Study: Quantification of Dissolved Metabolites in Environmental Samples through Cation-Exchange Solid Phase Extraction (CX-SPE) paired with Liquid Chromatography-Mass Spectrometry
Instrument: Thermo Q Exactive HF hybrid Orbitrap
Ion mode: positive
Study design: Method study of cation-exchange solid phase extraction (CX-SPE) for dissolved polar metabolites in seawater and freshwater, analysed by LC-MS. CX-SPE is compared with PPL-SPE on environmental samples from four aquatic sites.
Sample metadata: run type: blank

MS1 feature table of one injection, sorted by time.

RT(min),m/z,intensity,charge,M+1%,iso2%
14.26,316.189,1.4e4,-,-,-
14.27,232.998,1.9e4,-,-,-
14.27,397.399,1.8e4,-,-,-
14.29,396.917,1.8e4,-,-,-
14.31,126.970,4.3e4,-,-,-
14.32,140.986,9.8e4,-,-,-
14.32,181.034,8.4e4,-,-,-
14.32,105.045,5.0e4,-,-,-
14.32,194.988,2.0e4,-,-,-
14.32,276.962,1.7e4,-,-,-
14.37,284.921,3.4e4,-,-,-
14.37,326.906,3.1e4,-,-,-
14.37,353.208,1.6e4,-,-,-
14.41,374.912,4.7e4,-,-,-
14.41,304.924,4.4e4,-,-,-
14.41,321.103,3.6e4,-,-,-
14.41,414.930,2.1e4,-,-,-
14.41,324.914,1.9e4,-,-,-
14.41,414.904,1.8e4,-,-,-
14.42,458.053,7.4e4,-,-,-
14.42,309.974,4.3e4,-,-,-
14.42,364.935,2.9e4,-,-,-
14.42,352.929,1.9e4,-,-,-
14.42,306.921,1.8e4,-,-,-
14.44,262.939,5.2e4,-,-,-
14.44,682.029,2.6e4,-,-,-
14.45,286.958,4.7e4,-,-,-
14.45,492.923,3.1e4,-,-,-
14.45,486.915,2.0e4,-,-,-
14.45,141.102,1.7e4,-,-,-
14.47,366.914,1.1e5,-,-,-
14.47,448.959,4.6e4,-,-,-
14.47,388.896,4.5e4,-,-,-
14.47,380.924,4.2e4,-,-,-
14.47,465.986,3.4e4,-,-,-
14.47,480.035,2.4e4,-,-,-
14.47,590.890,2.4e4,-,-,-
14.47,694.917,1.9e4,-,-,-
14.47,459.056,1.8e4,-,-,-
14.47,524.905,1.6e4,-,-,-
14.47,612.873,1.5e4,-,-,-
14.49,358.942,4.2e4,-,-,-
14.49,250.025,3.0e4,-,-,-
14.59,229.073,1.5e4,-,-,-
14.60,172.923,2.0e4,-,-,-
14.62,196.941,8.6e4,-,-,-
14.62,268.926,2.7e4,-,-,-
14.62,302.906,2.5e4,-,-,-
14.63,368.037,2.1e4,-,-,-
14.63,290.908,1.9e4,-,-,-
14.65,105.045,4.9e4,-,-,-
14.65,262.913,4.6e4,-,-,-
14.65,346.055,4.1e4,-,-,-
14.67,134.967,8.9e4,-,-,-
14.67,298.880,6.7e4,-,-,-
14.67,487.986,1.6e4,-,-,-
14.68,214.907,1.6e4,-,-,-
14.68,442.860,1.6e4,-,-,-
14.70,222.879,1.9e4,-,-,-
14.70,466.004,1.6e4,-,-,-
14.72,310.878,3.2e4,-,-,-
14.72,376.009,3.1e4,-,-,-
14.72,220.887,2.8e4,-,-,-
14.72,388.875,1.7e4,-,-,-
14.72,420.878,1.5e4,-,-,-
14.73,276.898,1.0e5,-,-,-
14.73,180.895,8.2e4,-,-,-
14.73,270.885,6.0e4,-,-,-
14.73,105.045,4.9e4,-,-,-
14.73,166.917,3.8e4,-,-,-
14.75,396.848,3.9e4,-,-,-
14.75,338.873,2.3e4,-,-,-
14.76,516.797,1.4e4,-,-,-
14.78,207.109,5.7e4,-,-,-
14.78,418.829,2.0e4,-,-,-
14.78,342.901,1.4e4,-,-,-
14.80,306.852,1.0e5,-,-,-
14.80,120.066,2.1e4,-,-,-
14.80,322.826,2.0e4,-,-,-
14.80,254.916,1.9e4,-,-,-
14.80,286.866,1.8e4,-,-,-
14.80,546.752,1.7e4,-,-,-
14.81,495.959,2.5e4,-,-,-
14.81,308.848,1.6e4,-,-,-
14.81,118.117,1.4e4,-,-,-
14.83,404.820,9.9e4,-,-,-
14.83,426.802,3.4e4,-,-,-
14.83,420.794,2.5e4,-,-,-
14.83,346.845,2.4e4,-,-,-
14.83,205.947,1.6e4,-,-,-
14.84,300.844,3.6e4,-,-,-
14.84,313.997,1.6e4,-,-,-
14.84,156.102,1.6e4,-,-,-
14.84,448.784,1.5e4,-,-,-
14.86,264.884,7.2e4,-,-,-
14.86,524.769,4.8e4,-,-,-
14.86,105.045,4.8e4,-,-,-
14.86,460.815,4.6e4,-,-,-
14.86,144.935,4.4e4,-,-,-
14.86,424.848,2.6e4,-,-,-
14.86,644.719,1.9e4,-,-,-
14.86,406.815,1.8e4,-,-,-
14.86,489.951,1.6e4,-,-,-
14.86,280.859,1.6e4,-,-,-
14.86,183.102,1.5e4,-,-,-
14.88,502.787,1.1e5,-,-,-
14.88,184.949,6.2e4,-,-,-
14.88,593.926,4.8e4,-,-,-
14.88,622.736,4.3e4,-,-,-
14.88,304.899,3.9e4,-,-,-
14.88,335.102,2.8e4,-,-,-
14.88,518.761,2.4e4,-,-,-
14.88,591.404,2.2e4,-,-,-
14.88,216.095,2.1e4,-,-,-
14.88,580.765,2.1e4,-,-,-
14.88,228.123,1.9e4,-,-,-
14.88,272.153,1.7e4,-,-,-
14.89,319.108,7.5e4,-,-,-
14.89,252.138,4.7e4,-,-,-
14.89,638.710,1.5e4,-,-,-
14.91,251.992,3.6e4,-,-,-
14.91,742.686,2.5e4,-,-,-
14.91,713.875,2.0e4,-,-,-
14.91,229.200,1.8e4,-,-,-
14.91,108.081,1.8e4,-,-,-
14.91,312.041,1.5e4,-,-,-
14.93,158.913,5.0e4,-,-,-
14.93,612.826,4.2e4,-,-,-
14.93,273.147,1.7e4,-,-,-
14.93,259.929,1.6e4,-,-,-
14.93,115.051,1.5e4,-,-,-
14.94,216.079,3.0e4,-,-,-
14.94,98.985,1.6e4,-,-,-
14.96,217.077,1.1e5,-,-,-
14.96,265.004,1.1e5,-,-,-
14.96,252.977,9.9e4,-,-,-
14.96,194.085,8.9e4,-,-,-
14.96,240.906,7.6e4,-,-,-
14.96,377.882,6.7e4,-,-,-
14.96,372.927,6.2e4,-,-,-
14.96,492.877,5.5e4,-,-,-
14.96,290.073,5.1e4,-,-,-
14.96,487.921,4.8e4,-,-,-
14.96,248.022,4.6e4,-,-,-
14.96,607.870,4.4e4,-,-,-
14.96,367.972,4.1e4,-,-,-
14.96,602.915,3.9e4,-,-,-
14.96,235.951,3.2e4,-,-,-
14.96,482.965,3.2e4,-,-,-
14.96,717.909,3.0e4,-,-,-
14.96,168.069,2.7e4,-,-,-
14.96,597.959,2.6e4,-,-,-
14.96,464.994,1.8e4,-,-,-
14.96,492.324,1.7e4,-,-,-
14.96,837.857,1.5e4,-,-,-
14.97,105.045,5.4e4,-,-,-
14.97,226.122,4.7e4,-,-,-
14.97,296.046,4.5e4,-,-,-
14.97,727.820,3.8e4,-,-,-
14.97,722.865,3.1e4,-,-,-
14.97,179.010,2.3e4,-,-,-
14.97,198.149,1.8e4,-,-,-
14.97,293.098,1.7e4,-,-,-
14.97,352.260,1.7e4,-,-,-
14.97,360.856,1.6e4,-,-,-
14.97,310.959,1.6e4,-,-,-
14.97,450.342,1.6e4,-,-,-
14.97,298.177,1.5e4,-,-,-
14.97,432.238,1.5e4,-,-,-
14.99,100.040,1.6e4,-,-,-
14.99,140.107,1.5e4,-,-,-
15.00,292.015,2.1e4,-,-,-
15.00,188.129,1.6e4,-,-,-
15.02,278.862,9.8e4,-,-,-
15.02,136.022,6.7e4,-,-,-
15.02,398.812,5.4e4,-,-,-
15.02,497.832,5.1e4,-,-,-
15.02,617.782,4.4e4,-,-,-
15.02,349.118,3.6e4,-,-,-
15.02,732.775,3.0e4,-,-,-
15.02,737.730,2.5e4,-,-,-
15.02,451.994,1.9e4,-,-,-
15.02,575.809,1.5e4,-,-,-
15.04,473.976,1.0e5,-,-,-
15.04,340.866,6.7e4,-,-,-
15.04,384.832,3.8e4,-,-,-
15.04,504.783,2.5e4,-,-,-
15.04,455.860,1.8e4,-,-,-
15.04,264.892,1.5e4,-,-,-
15.07,156.991,9.5e4,-,-,-
15.07,319.108,7.6e4,-,-,-
15.07,105.045,5.2e4,-,-,-
15.07,115.965,3.4e4,-,-,-
15.07,158.986,3.1e4,-,-,-
15.07,202.180,2.1e4,-,-,-
15.07,168.113,1.7e4,-,-,-
15.07,145.097,1.5e4,-,-,-
15.10,346.845,3.9e4,-,-,-
15.10,426.802,3.9e4,-,-,-
15.10,300.844,3.5e4,-,-,-
15.10,396.926,3.3e4,-,-,-
15.10,448.784,2.0e4,-,-,-
15.10,546.751,1.8e4,-,-,-
15.12,90.056,1.4e4,-,-,-
15.13,276.976,3.0e4,-,-,-
15.15,420.878,1.8e4,-,-,-
15.17,376.009,4.3e4,-,-,-
15.17,495.959,2.5e4,-,-,-
15.17,412.816,2.2e4,-,-,-
15.17,180.102,1.6e4,-,-,-
15.22,180.895,7.7e4,-,-,-
15.22,322.826,2.6e4,-,-,-
15.23,294.952,4.1e4,-,-,-
15.23,220.887,3.6e4,-,-,-
15.23,360.868,2.2e4,-,-,-
15.23,156.949,1.7e4,-,-,-
15.23,370.963,1.5e4,-,-,-
15.25,405.200,3.9e4,-,-,-
15.25,262.872,2.0e4,-,-,-
15.25,224.876,1.5e4,-,-,-
15.27,222.879,2.9e4,-,-,-
15.30,217.108,1.6e4,-,-,-
15.38,442.860,2.2e4,-,-,-
15.38,193.095,1.9e4,-,-,-
15.41,105.045,4.9e4,-,-,-
15.41,289.971,1.6e4,-,-,-
15.46,198.124,2.3e4,-,-,-
15.48,158.986,1.7e4,-,-,-
15.51,245.079,2.4e4,-,-,-
15.51,286.859,2.0e4,-,-,-
15.51,86.097,1.4e4,-,-,-
15.54,136.076,1.4e4,-,-,-
15.63,244.906,1.8e4,-,-,-
15.64,105.045,4.4e4,-,-,-
15.72,181.034,7.6e4,-,-,-
15.74,166.975,4.2e4,-,-,-
15.79,206.046,1.6e4,-,-,-
15.87,105.045,4.0e4,-,-,-
15.92,286.850,1.5e4,-,-,-
15.94,292.036,2.0e4,-,-,-
16.04,160.023,1.4e4,-,-,-
16.10,105.045,3.9e4,-,-,-
16.12,97.051,1.5e4,-,-,-
16.17,105.045,4.1e4,-,-,-
16.17,342.901,1.5e4,-,-,-
16.27,108.081,1.5e4,-,-,-
16.28,208.934,4.2e4,-,-,-
16.28,141.984,2.8e4,-,-,-
16.28,165.991,2.5e4,-,-,-
16.30,169.002,1.7e4,-,-,-
16.30,216.980,1.6e4,-,-,-
16.31,200.969,2.7e4,-,-,-
16.31,232.912,1.8e4,-,-,-
16.31,464.842,1.4e4,-,-,-
16.33,194.998,2.7e4,-,-,-
16.33,162.907,1.6e4,-,-,-
16.35,207.018,6.1e4,-,-,-
16.35,222.950,2.2e4,-,-,-
16.36,139.988,7.3e4,-,-,-
16.36,178.986,5.8e4,-,-,-
16.36,105.045,4.3e4,-,-,-
16.36,61.068,3.8e4,-,-,-
16.36,186.953,2.4e4,-,-,-
16.36,209.013,2.4e4,-,-,-
16.38,193.002,6.4e4,-,-,-
16.38,210.930,2.3e4,-,-,-
16.40,230.917,4.4e4,-,-,-
16.46,214.984,3.3e4,-,-,-
16.46,164.971,2.6e4,-,-,-
16.48,180.982,2.2e4,-,-,-
16.51,180.102,1.4e4,-,-,-
16.61,156.991,7.2e4,-,-,-
16.61,61.062,4.8e4,-,-,-
16.61,115.964,3.4e4,-,-,-
16.61,158.986,2.9e4,-,-,-
16.63,254.980,2.1e4,-,-,-
16.64,276.962,1.8e4,-,-,-
16.64,232.998,1.6e4,-,-,-
16.66,105.045,3.9e4,-,-,-
16.66,250.025,3.5e4,-,-,-
16.66,120.081,1.6e4,-,-,-
16.68,112.062,4.1e4,-,-,-
16.68,120.056,2.5e4,-,-,-
16.68,70.041,1.6e4,-,-,-
16.73,126.970,4.0e4,-,-,-
16.74,212.075,3.7e4,-,-,-
16.74,136.076,1.7e4,-,-,-
16.76,105.045,4.0e4,-,-,-
16.76,304.900,3.4e4,-,-,-
16.76,344.892,3.3e4,-,-,-
16.79,148.112,1.4e4,-,-,-
16.84,105.045,4.0e4,-,-,-
16.86,133.097,4.7e4,-,-,-
16.91,450.341,1.6e4,-,-,-
16.99,322.911,5.4e4,-,-,-
16.99,244.933,4.1e4,-,-,-
16.99,474.894,1.5e4,-,-,-
16.99,520.837,1.4e4,-,-,-
17.00,400.888,7.9e4,-,-,-
17.02,399.891,2.1e4,-,-,-
17.05,422.870,4.2e4,1,22,23
17.05,396.917,3.3e4,1,29,-
17.07,382.878,3.5e4,-,-,-
17.15,87.092,1.1e5,-,-,-
17.18,224.100,1.5e4,-,-,-
17.18,300.928,1.5e4,-,-,-
17.23,162.907,2.7e4,-,-,-
17.25,184.889,4.9e4,-,-,-
17.27,224.882,2.5e4,-,-,-
17.28,105.045,3.5e4,-,-,-
17.28,176.140,1.7e4,-,-,-
17.32,415.212,1.4e4,-,-,-
17.35,104.107,4.8e4,-,-,-
17.35,180.109,2.4e4,-,-,-
17.38,105.045,3.8e4,-,-,-
17.40,263.955,1.5e4,-,-,-
17.43,155.087,6.0e4,-,-,-
17.43,366.875,1.8e4,-,-,-
17.45,216.096,2.1e4,-,-,-
17.55,401.888,2.0e4,-,-,-
17.68,105.045,3.7e4,-,-,-
17.70,268.250,1.5e4,-,-,-
17.70,352.260,1.4e4,-,-,-
17.76,168.113,1.5e4,-,-,-
17.78,105.045,3.7e4,-,-,-
17.78,391.961,1.9e4,-,-,-
17.94,404.859,1.9e4,-,-,-
17.99,321.914,1.6e4,-,-,-
18.01,266.915,3.9e4,-,-,-
18.11,105.045,3.6e4,-,-,-
18.14,216.096,2.1e4,-,-,-
18.27,105.045,3.3e4,-,-,-
18.39,269.126,2.0e4,-,-,-
18.40,105.045,3.3e4,-,-,-
18.54,285.229,1.7e4,-,-,-
18.57,108.045,1.5e4,-,-,-
18.63,105.045,2.8e4,-,-,-
18.65,212.075,3.6e4,-,-,-
18.70,449.338,4.5e4,-,-,-
18.70,164.067,1.5e4,-,-,-
18.78,536.166,1.7e4,-,-,-
18.78,506.853,1.6e4,-,-,-
18.95,105.045,3.2e4,-,-,-
19.03,134.097,1.4e4,-,-,-
19.05,112.062,4.0e4,-,-,-
19.05,70.041,1.6e4,-,-,-
19.05,97.051,1.6e4,-,-,-
19.06,212.075,4.5e4,-,-,-
19.08,126.078,2.0e4,-,-,-
19.09,164.128,3.6e4,-,-,-
19.13,256.059,3.3e4,-,-,-
19.13,144.081,1.8e4,-,-,-
19.14,105.045,3.1e4,-,-,-
19.16,141.102,1.7e4,-,-,-
19.19,120.941,1.8e4,-,-,-
19.34,146.926,2.0e4,-,-,-
19.45,223.977,1.5e4,-,-,-
19.47,212.033,6.1e4,-,-,-
19.65,134.097,1.6e4,-,-,-
19.67,173.071,3.3e4,-,-,-
19.68,144.081,1.5e4,-,-,-
19.70,105.045,3.4e4,-,-,-
19.70,82.946,2.1e4,-,-,-
19.75,152.047,1.5e4,-,-,-
19.75,115.051,1.5e4,-,-,-
19.77,108.045,1.5e4,-,-,-
19.81,209.013,1.7e4,-,-,-
19.86,175.119,4.4e4,-,-,-
19.90,240.919,2.3e4,-,-,-
19.95,130.958,2.2e4,-,-,-
19.99,300.885,3.1e4,-,-,-
20.01,147.055,1.8e4,-,-,-
20.11,218.937,2.6e4,-,-,-
20.11,252.026,2.5e4,-,-,-
20.14,296.053,4.6e4,-,-,-
20.19,194.998,1.5e4,-,-,-
20.24,82.027,1.5e4,-,-,-
20.27,332.869,2.2e4,-,-,-
20.34,140.959,3.6e4,-,-,-
20.36,86.097,1.6e4,-,-,-
20.37,202.922,6.3e4,-,-,-
20.37,252.929,1.6e4,-,-,-
20.41,402.016,1.9e4,-,-,-
20.44,105.045,2.7e4,-,-,-
20.44,486.865,1.7e4,-,-,-
20.49,328.844,1.9e4,-,-,-
20.52,209.154,1.4e4,-,-,-
20.54,290.884,2.8e4,-,-,-
20.55,146.080,1.5e4,-,-,-
20.57,208.939,2.2e4,-,-,-
20.59,202.934,2.9e4,-,-,-
20.59,446.847,2.3e4,-,-,-
20.59,135.102,1.9e4,-,-,-
20.59,227.212,1.7e4,-,-,-
20.59,353.936,1.5e4,-,-,-
20.63,274.936,1.4e4,-,-,-
20.70,340.883,7.5e4,-,-,-
20.70,198.001,1.9e4,-,-,-
20.70,135.067,1.6e4,-,-,-
20.72,310.878,7.8e4,-,-,-
